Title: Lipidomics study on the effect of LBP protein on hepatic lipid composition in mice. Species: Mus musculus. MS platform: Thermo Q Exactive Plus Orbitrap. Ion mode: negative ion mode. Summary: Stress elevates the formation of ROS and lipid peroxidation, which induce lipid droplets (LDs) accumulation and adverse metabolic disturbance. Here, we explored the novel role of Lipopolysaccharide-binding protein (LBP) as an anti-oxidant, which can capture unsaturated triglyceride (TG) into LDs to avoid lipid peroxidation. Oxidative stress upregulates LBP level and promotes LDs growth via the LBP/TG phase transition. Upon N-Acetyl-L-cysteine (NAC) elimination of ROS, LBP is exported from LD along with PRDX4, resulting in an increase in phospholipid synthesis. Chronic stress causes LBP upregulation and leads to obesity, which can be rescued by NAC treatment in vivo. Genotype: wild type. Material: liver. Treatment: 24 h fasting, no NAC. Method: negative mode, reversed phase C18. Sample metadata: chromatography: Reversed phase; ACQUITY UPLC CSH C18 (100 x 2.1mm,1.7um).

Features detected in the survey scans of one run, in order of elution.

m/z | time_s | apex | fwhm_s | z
296.4343 | 651 | 9.1e4 | 30 | -
890.5645 | 651 | 8.0e4 | 10 | -
287.2228 | 651 | 6.1e4 | 35 | -
208.1519 | 653 | 5.0e5 | 8 | 2
772.5869 | 653 | 3.6e5 | 8 | -
1620.2148 | 653 | 3.2e5 | 5 | 1
822.5800 | 653 | 2.9e5 | 8 | 1
208.4027 | 653 | 2.6e5 | 8 | -
208.1582 | 653 | 2.1e5 | 8 | -
833.7043 | 653 | 1.5e5 | 5 | -
849.5981 | 653 | 1.2e5 | 6 | 1
208.4090 | 653 | 1.1e5 | 8 | -
741.4400 | 653 | 6.9e4 | 8 | -
916.5726 | 653 | 6.1e4 | 14 | -
209.0814 | 653 | 6.1e4 | 33 | -
788.5622 | 654 | 5.7e5 | 6 | 1
908.6402 | 654 | 4.7e5 | 8 | 1
876.5957 | 654 | 4.3e5 | 7 | 1
1583.1821 | 654 | 2.8e5 | 4 | 1
598.5429 | 654 | 2.4e5 | 7 | -
824.5427 | 654 | 1.9e5 | 7 | -
599.5452 | 654 | 1.5e5 | 4 | -
467.4107 | 654 | 8.9e4 | 12 | -
257.2121 | 654 | 5.8e4 | 33 | -
213.0766 | 654 | 5.7e4 | 34 | -
862.5583 | 656 | 9.1e5 | 8 | 1
1014.7115 | 656 | 4.2e5 | 5 | 1
1643.2666 | 656 | 1.8e5 | 5 | 1
1605.2311 | 656 | 1.5e5 | 5 | 1
301.2260 | 656 | 1.4e5 | 10 | -
1249.8144 | 656 | 1.4e5 | 5 | 1
894.4975 | 656 | 1.4e5 | 4 | 1
930.5475 | 656 | 1.2e5 | 12 | 1
950.6120 | 656 | 1.1e5 | 8 | -
1667.3233 | 656 | 9.4e4 | 5 | -
223.0971 | 656 | 6.2e4 | 37 | -
296.6854 | 656 | 5.9e4 | 22 | -
795.6412 | 657 | 2.9e5 | 7 | 1
213.9151 | 657 | 2.6e5 | 8 | -
614.5192 | 657 | 1.9e5 | 5 | 1
845.6318 | 657 | 1.8e5 | 11 | 1
214.1658 | 657 | 1.4e5 | 5 | -
213.9215 | 657 | 1.2e5 | 7 | -
861.6716 | 657 | 1.1e5 | 5 | -
207.1385 | 657 | 6.0e4 | 30 | -
991.6365 | 658 | 1.8e5 | 7 | 1
824.6187 | 658 | 1.1e5 | 5 | 1
926.6121 | 660 | 4.6e5 | 8 | 1
1211.7498 | 660 | 4.6e5 | 39 | -
897.6324 | 660 | 4.1e5 | 7 | 1
687.4694 | 660 | 2.3e5 | 8 | 1
876.6280 | 660 | 1.7e5 | 5 | -
207.4114 | 660 | 7.0e4 | 5 | -
819.6147 | 660 | 5.8e4 | 5 | -
740.6060 | 661 | 3.3e5 | 8 | -
722.5503 | 661 | 2.7e5 | 8 | 1
861.6317 | 661 | 1.5e5 | 18 | -
552.4635 | 661 | 1.1e5 | 5 | -
691.4255 | 662 | 6.1e5 | 7 | 1
760.5642 | 662 | 1.9e5 | 11 | -
642.5679 | 662 | 1.8e5 | 11 | -
769.3800 | 662 | 1.4e5 | 7 | -
767.3823 | 662 | 1.2e5 | 8 | -
1235.7467 | 662 | 1.1e5 | 22 | -
712.5902 | 662 | 9.3e4 | 16 | -
723.5186 | 662 | 6.4e4 | 18 | -
338.1974 | 662 | 6.0e4 | 7 | -
739.5120 | 664 | 3.4e5 | 15 | -
294.1789 | 664 | 3.2e5 | 16 | -
823.5893 | 664 | 3.0e5 | 6 | -
782.4298 | 664 | 2.6e5 | 6 | -
715.5775 | 664 | 2.5e5 | 5 | -
997.6978 | 664 | 2.3e5 | 7 | 2
480.3095 | 664 | 2.2e5 | 12 | 1
765.5254 | 664 | 2.1e5 | 18 | -
715.5123 | 664 | 2.1e5 | 15 | -
301.2185 | 664 | 1.8e5 | 18 | -
737.3920 | 664 | 1.6e5 | 4 | -
986.1686 | 664 | 1.6e5 | 10 | 2
985.1931 | 664 | 1.6e5 | 10 | -
735.3924 | 664 | 1.5e5 | 6 | -
709.5070 | 664 | 1.5e5 | 6 | -
999.1820 | 664 | 1.3e5 | 10 | 2
902.5153 | 664 | 9.1e4 | 21 | -
747.5188 | 664 | 8.9e4 | 45 | -
247.1186 | 664 | 6.7e4 | 7 | -
592.3652 | 665 | 8.9e5 | 11 | 2
678.5297 | 665 | 7.3e5 | 7 | 1
890.6279 | 665 | 6.5e5 | 7 | 1
709.4587 | 665 | 3.9e5 | 5 | -
327.2329 | 665 | 2.7e5 | 190 | -
790.5765 | 665 | 2.5e5 | 7 | 1
635.5421 | 665 | 2.4e5 | 7 | -
708.6146 | 665 | 2.1e5 | 5 | -
1275.7047 | 665 | 1.8e5 | 16 | 1
868.6453 | 665 | 1.5e5 | 8 | 1
652.5535 | 665 | 1.5e5 | 7 | -
678.5852 | 665 | 1.4e5 | 7 | -
618.5279 | 665 | 1.0e5 | 5 | -
638.5395 | 665 | 9.6e4 | 7 | -
311.1687 | 665 | 8.8e4 | 14 | -
309.1733 | 665 | 8.8e4 | 19 | -
307.0360 | 665 | 8.1e4 | 49 | -
884.6383 | 666 | 6.9e5 | 10 | 1
649.5533 | 666 | 5.6e5 | 7 | 1
724.5201 | 666 | 4.7e5 | 7 | 1
786.5304 | 666 | 4.1e5 | 8 | 1
1238.0535 | 666 | 2.5e5 | 4 | -
1237.0495 | 666 | 2.0e5 | 6 | -
387.1145 | 666 | 1.5e5 | 11 | -
1233.7322 | 666 | 1.4e5 | 15 | 1
311.2017 | 666 | 1.3e5 | 22 | -
283.2641 | 666 | 1.2e5 | 95 | -
605.3737 | 666 | 1.2e5 | 8 | 2
844.5463 | 666 | 1.2e5 | 8 | -
339.1998 | 666 | 1.1e5 | 12 | -
220.1463 | 666 | 9.4e4 | 7 | -
277.1444 | 666 | 8.5e4 | 19 | -
325.2172 | 666 | 8.5e4 | 11 | -
524.2783 | 666 | 8.4e4 | 18 | -
857.5176 | 666 | 8.2e4 | 23 | -
654.5657 | 666 | 7.5e4 | 8 | -
361.1635 | 666 | 7.3e4 | 8 | -
228.1602 | 666 | 6.9e4 | 139 | -
329.2486 | 666 | 6.7e4 | 21 | -
327.2174 | 666 | 6.6e4 | 38 | -
816.5762 | 666 | 6.2e4 | 37 | -
860.6295 | 668 | 6.9e5 | 15 | -
807.5714 | 668 | 3.7e5 | 6 | -
221.1544 | 668 | 2.0e5 | 15 | -
722.5138 | 668 | 1.8e5 | 14 | 1
914.6334 | 668 | 1.8e5 | 8 | -
242.9433 | 668 | 1.7e5 | 8 | -
812.5813 | 668 | 1.6e5 | 7 | -
325.1841 | 668 | 1.0e5 | 22 | -
824.6183 | 668 | 9.7e4 | 13 | -
310.9308 | 668 | 8.7e4 | 8 | -
210.0603 | 668 | 8.4e4 | 15 | -
1181.7019 | 668 | 8.1e4 | 14 | -
829.5768 | 668 | 8.0e4 | 18 | -
207.0658 | 668 | 7.8e4 | 136 | -
901.6269 | 669 | 9.8e5 | 7 | 2
249.9778 | 669 | 5.8e5 | 14 | -
767.6039 | 669 | 4.8e5 | 5 | 1
235.9258 | 669 | 4.3e5 | 14 | -
808.4436 | 669 | 3.9e5 | 6 | 1
236.1051 | 669 | 2.8e5 | 15 | -
740.5225 | 669 | 2.7e5 | 14 | -
1210.8852 | 669 | 2.4e5 | 6 | 2
934.6173 | 669 | 2.4e5 | 4 | 1
910.6178 | 669 | 2.1e5 | 5 | -
299.9190 | 669 | 1.8e5 | 14 | -
1336.0344 | 669 | 1.7e5 | 7 | -
810.6164 | 669 | 1.5e5 | 8 | -
367.9062 | 669 | 1.4e5 | 15 | -
491.3595 | 669 | 1.4e5 | 81 | -
763.4061 | 669 | 1.4e5 | 8 | -
719.4466 | 669 | 1.1e5 | 10 | -
226.9655 | 669 | 1.0e5 | 7 | -
789.5254 | 669 | 9.9e4 | 15 | -
217.0139 | 669 | 9.3e4 | 42 | -
862.6327 | 669 | 8.0e4 | 11 | -
782.5701 | 671 | 7.6e5 | 7 | 1
825.6034 | 671 | 4.4e5 | 5 | 1
855.5966 | 671 | 2.8e5 | 39 | 1
248.9609 | 671 | 2.0e5 | 14 | -
692.6202 | 671 | 1.4e5 | 14 | -
316.9478 | 671 | 1.3e5 | 12 | -
452.2781 | 671 | 1.2e5 | 16 | -
209.0678 | 671 | 9.8e4 | 18 | -
792.3966 | 671 | 9.5e4 | 11 | -
794.3992 | 671 | 9.0e4 | 10 | -
922.5811 | 671 | 8.7e4 | 15 | -
830.4963 | 671 | 8.1e4 | 11 | -
806.4984 | 671 | 8.0e4 | 42 | -
500.2785 | 671 | 7.2e4 | 15 | -
481.3323 | 671 | 6.2e4 | 49 | -
236.0958 | 671 | 6.1e4 | 16 | -
826.6434 | 672 | 9.7e5 | 7 | 1
880.5296 | 672 | 4.5e5 | 7 | 1
694.5995 | 672 | 9.3e4 | 5 | -
894.5493 | 672 | 7.1e4 | 40 | -
828.5184 | 672 | 7.0e4 | 8 | -
899.5850 | 672 | 6.8e4 | 17 | -
859.5313 | 672 | 6.3e4 | 14 | -
717.4408 | 673 | 6.2e5 | 11 | 1
816.6131 | 673 | 4.9e5 | 5 | -
838.5592 | 673 | 4.2e5 | 22 | 1
1212.7543 | 673 | 3.4e5 | 33 | -
888.5744 | 673 | 1.5e5 | 7 | 1
948.5196 | 673 | 1.5e5 | 5 | 1
802.5145 | 673 | 1.4e5 | 5 | -
788.5456 | 673 | 1.3e5 | 35 | -
843.6302 | 673 | 1.2e5 | 5 | -
829.5285 | 673 | 1.2e5 | 5 | -
874.5131 | 673 | 7.6e4 | 7 | -
906.5462 | 673 | 7.4e4 | 21 | -
964.6951 | 673 | 6.6e4 | 5 | -
628.5288 | 675 | 8.4e5 | 6 | 1
817.6126 | 675 | 7.1e5 | 7 | 1
868.6101 | 675 | 3.9e5 | 7 | 1
714.5446 | 675 | 2.1e5 | 8 | -
918.6615 | 675 | 1.2e5 | 6 | -
590.5521 | 675 | 1.0e5 | 8 | -
914.6044 | 675 | 8.5e4 | 10 | 1
572.4826 | 675 | 8.2e4 | 12 | -
731.5292 | 675 | 7.8e4 | 8 | -
754.6191 | 675 | 7.0e4 | 6 | -
805.6440 | 676 | 4.7e5 | 7 | 1
930.5462 | 676 | 3.2e5 | 7 | 1
698.5486 | 676 | 2.8e5 | 7 | -
704.5459 | 676 | 2.6e5 | 7 | 1
703.5079 | 676 | 2.4e5 | 6 | 1
998.5331 | 676 | 1.5e5 | 6 | -
363.8759 | 676 | 8.9e4 | 43 | -
839.6375 | 676 | 6.9e4 | 17 | -
730.5280 | 676 | 6.8e4 | 7 | -
892.6440 | 677 | 6.3e5 | 7 | 1
757.5447 | 677 | 2.2e5 | 7 | -
908.6396 | 677 | 8.8e4 | 7 | -
1483.4072 | 679 | 4.0e5 | 6 | 1
1550.8915 | 679 | 2.9e5 | 7 | 1
906.6344 | 679 | 2.6e5 | 6 | -
1002.7113 | 679 | 1.2e5 | 5 | 1
232.9313 | 679 | 9.7e4 | 83 | -
1345.8108 | 679 | 8.2e4 | 7 | -
842.6289 | 680 | 5.7e5 | 7 | -
869.6498 | 680 | 3.3e5 | 5 | 1
1127.7324 | 680 | 3.2e5 | 7 | 1
1164.2859 | 680 | 1.3e5 | 7 | -
775.5151 | 680 | 7.7e4 | 12 | -
705.5791 | 682 | 9.3e5 | 7 | 1
911.6487 | 682 | 7.5e5 | 7 | 1
1034.7377 | 682 | 2.8e5 | 7 | 1
920.6441 | 682 | 2.1e5 | 7 | 1
820.6067 | 682 | 2.1e5 | 6 | 1
783.6363 | 682 | 1.2e5 | 7 | 1
210.9150 | 682 | 1.1e5 | 7 | -
756.5783 | 683 | 4.7e5 | 7 | 1
857.6754 | 683 | 3.9e5 | 8 | 1
976.6956 | 683 | 3.6e5 | 7 | 1
727.5996 | 683 | 1.6e5 | 6 | 1
979.6367 | 683 | 1.6e5 | 8 | 1
736.5649 | 683 | 1.4e5 | 7 | -
658.5449 | 683 | 8.6e4 | 12 | -
944.6754 | 683 | 8.1e4 | 6 | -
1047.6240 | 683 | 6.6e4 | 5 | -
835.6313 | 683 | 6.0e4 | 7 | -
733.5441 | 684 | 6.3e5 | 7 | 1
826.6420 | 684 | 4.7e5 | 7 | 1
884.6395 | 684 | 3.1e5 | 8 | -
732.5477 | 684 | 1.5e5 | 7 | -
807.6189 | 684 | 1.3e5 | 6 | -
917.6576 | 684 | 1.0e5 | 6 | -
689.5372 | 684 | 6.1e4 | 18 | -
687.4694 | 684 | 5.9e4 | 8 | -
885.6324 | 686 | 8.7e5 | 8 | 1
953.6200 | 686 | 2.3e5 | 7 | 1
1279.8250 | 686 | 2.1e5 | 7 | 1
757.6236 | 686 | 2.1e5 | 6 | -
669.5129 | 686 | 1.4e5 | 6 | -
204.4111 | 686 | 1.2e5 | 6 | -
761.5947 | 686 | 8.9e4 | 13 | -
1021.6086 | 686 | 7.9e4 | 6 | -
204.6620 | 686 | 6.0e4 | 6 | -
846.6233 | 687 | 6.4e5 | 10 | 1
870.5634 | 687 | 5.8e5 | 7 | 1
1263.8315 | 687 | 3.5e5 | 7 | 1
866.6279 | 687 | 3.3e5 | 8 | 1
766.5751 | 687 | 1.3e5 | 7 | -
860.5348 | 687 | 6.2e4 | 7 | -
890.6402 | 689 | 8.7e5 | 7 | 1
846.5635 | 689 | 6.4e5 | 7 | 1
1219.8049 | 689 | 3.7e5 | 7 | 1
801.6414 | 689 | 3.6e5 | 6 | 1
808.5860 | 689 | 2.9e5 | 7 | 1
910.6589 | 689 | 2.5e5 | 7 | -
938.5518 | 689 | 1.5e5 | 8 | 1
1006.5381 | 689 | 6.1e4 | 4 | -
726.5356 | 690 | 3.9e5 | 7 | 1
609.5583 | 690 | 3.5e5 | 7 | -
1161.7348 | 690 | 3.2e5 | 34 | 1
624.5582 | 690 | 3.2e5 | 7 | 1
869.6780 | 690 | 2.0e5 | 7 | 1
914.5518 | 690 | 1.7e5 | 8 | 1
910.6141 | 690 | 1.0e5 | 6 | -
896.6373 | 690 | 7.9e4 | 6 | -
787.6091 | 690 | 7.3e4 | 8 | -
723.5388 | 690 | 7.1e4 | 6 | -
982.5397 | 690 | 6.9e4 | 10 | 1
602.5296 | 691 | 8.1e5 | 7 | 1
792.6135 | 691 | 8.1e5 | 8 | 1
629.5483 | 691 | 5.7e5 | 7 | 1
680.5440 | 691 | 5.0e5 | 6 | 1
1190.7603 | 691 | 1.8e5 | 27 | -
860.6002 | 691 | 6.9e4 | 10 | 1
599.5297 | 691 | 6.0e4 | 6 | -
1193.7898 | 693 | 6.2e5 | 6 | 1
755.5684 | 693 | 9.2e4 | 10 | -
888.6784 | 694 | 8.6e4 | 6 | -
847.6611 | 694 | 8.2e4 | 10 | 1
708.6153 | 695 | 3.1e5 | 6 | -
1178.7793 | 695 | 2.6e5 | 6 | 1
894.6606 | 695 | 2.4e5 | 11 | 1
698.5866 | 695 | 1.4e5 | 6 | 1
1191.7631 | 695 | 6.1e4 | 24 | -
757.5443 | 697 | 5.0e5 | 7 | 1
1209.7313 | 697 | 4.2e5 | 25 | 1
703.5083 | 697 | 2.5e5 | 7 | 1
682.5995 | 697 | 2.3e5 | 8 | 1
1103.7324 | 697 | 1.3e5 | 8 | 1
756.5450 | 697 | 1.2e5 | 6 | -
730.5272 | 697 | 1.2e5 | 7 | 1
672.5710 | 697 | 1.0e5 | 9 | -
862.6642 | 697 | 9.3e4 | 4 | -
783.5603 | 697 | 8.3e4 | 6 | -
729.5241 | 697 | 5.9e4 | 7 | -
868.6444 | 698 | 9.8e5 | 7 | 1
695.5282 | 698 | 4.4e5 | 7 | 1
656.5844 | 698 | 4.3e5 | 7 | 1
646.5555 | 698 | 1.7e5 | 6 | 1
673.5742 | 698 | 1.3e5 | 7 | 1
694.5303 | 698 | 9.9e4 | 6 | -
724.5717 | 698 | 9.6e4 | 6 | -
936.6293 | 698 | 9.4e4 | 7 | 1
640.5448 | 700 | 3.6e5 | 6 | -
872.5796 | 700 | 2.4e5 | 14 | 1
1152.7635 | 700 | 2.2e5 | 7 | 1
718.5634 | 700 | 1.6e5 | 6 | 1
848.5806 | 700 | 1.5e5 | 7 | 1
712.5657 | 700 | 1.5e5 | 7 | 1
1277.7185 | 700 | 1.2e5 | 20 | 1
1496.9225 | 700 | 1.0e5 | 7 | -
1235.7472 | 700 | 1.0e5 | 21 | 1
940.5668 | 700 | 9.9e4 | 9 | 1
916.5644 | 700 | 6.7e4 | 13 | -
692.5451 | 701 | 8.4e5 | 7 | 1
738.5365 | 701 | 6.9e5 | 6 | 1
663.5699 | 701 | 2.4e5 | 7 | -
705.5243 | 701 | 1.4e5 | 6 | -
578.5517 | 701 | 1.4e5 | 6 | -
714.6046 | 701 | 1.2e5 | 6 | -
664.5908 | 701 | 1.0e5 | 6 | -
732.5481 | 701 | 9.4e4 | 10 | -
872.6390 | 701 | 7.4e4 | 14 | -
820.5879 | 701 | 7.4e4 | 7 | -
1213.7668 | 703 | 5.1e5 | 23 | 1
759.5601 | 703 | 4.5e5 | 6 | 1
721.5440 | 703 | 2.7e5 | 7 | 1
920.6760 | 703 | 1.5e5 | 8 | 1
934.6551 | 703 | 1.1e5 | 7 | 1
316.9477 | 703 | 1.1e5 | 20 | -
452.9229 | 703 | 6.4e4 | 16 | -
384.9353 | 703 | 6.3e4 | 18 | -
702.5450 | 704 | 2.7e5 | 6 | 1
788.6175 | 704 | 5.9e4 | 8 | -
840.6576 | 705 | 6.0e5 | 6 | 1
796.5865 | 705 | 5.9e5 | 9 | 1
758.5709 | 705 | 4.7e5 | 11 | -
708.6153 | 705 | 3.5e5 | 11 | 1
698.5889 | 705 | 1.7e5 | 10 | -
830.6304 | 705 | 1.3e5 | 6 | -
725.6060 | 705 | 1.1e5 | 7 | -
940.6719 | 705 | 1.0e5 | 6 | -
776.6025 | 705 | 9.8e4 | 8 | 1
908.6453 | 705 | 8.5e4 | 7 | -
654.5676 | 705 | 6.8e4 | 11 | -
864.5772 | 705 | 6.0e4 | 6 | -
872.6838 | 707 | 9.1e5 | 7 | 1
822.6021 | 707 | 9.0e5 | 7 | 1
862.6492 | 707 | 2.4e5 | 17 | 1
828.5727 | 707 | 1.1e5 | 60 | -
215.0216 | 707 | 5.8e4 | 21 | -
846.5643 | 708 | 9.4e5 | 6 | 1
666.5606 | 708 | 8.3e5 | 6 | -
693.5792 | 708 | 6.7e5 | 6 | 1
667.5638 | 708 | 6.1e5 | 6 | 1
744.5786 | 708 | 4.1e5 | 6 | 1
914.5516 | 708 | 2.6e5 | 6 | 1
808.5855 | 708 | 1.8e5 | 7 | -
796.5476 | 708 | 1.3e5 | 8 | -
715.6020 | 708 | 9.2e4 | 6 | -
640.5447 | 710 | 4.0e5 | 6 | -
1079.7322 | 710 | 3.7e5 | 10 | 1
718.5615 | 710 | 2.4e5 | 4 | -
882.6291 | 710 | 2.2e5 | 6 | -
1496.9203 | 710 | 1.7e5 | 7 | 1
838.6371 | 710 | 1.3e5 | 6 | -
785.5787 | 710 | 6.1e4 | 8 | -
993.6513 | 711 | 5.3e5 | 8 | 1
844.6431 | 711 | 4.1e5 | 6 | 1
970.7189 | 711 | 2.1e5 | 6 | -
1072.7418 | 713 | 8.8e4 | 6 | -
657.5128 | 714 | 9.4e5 | 8 | 1
214.6696 | 714 | 8.9e5 | 7 | -
214.4255 | 714 | 7.3e5 | 7 | 2
847.6463 | 714 | 6.3e5 | 7 | 1
858.5811 | 714 | 5.5e5 | 7 | -
214.6762 | 714 | 3.8e5 | 7 | -
858.6002 | 714 | 3.5e5 | 7 | -
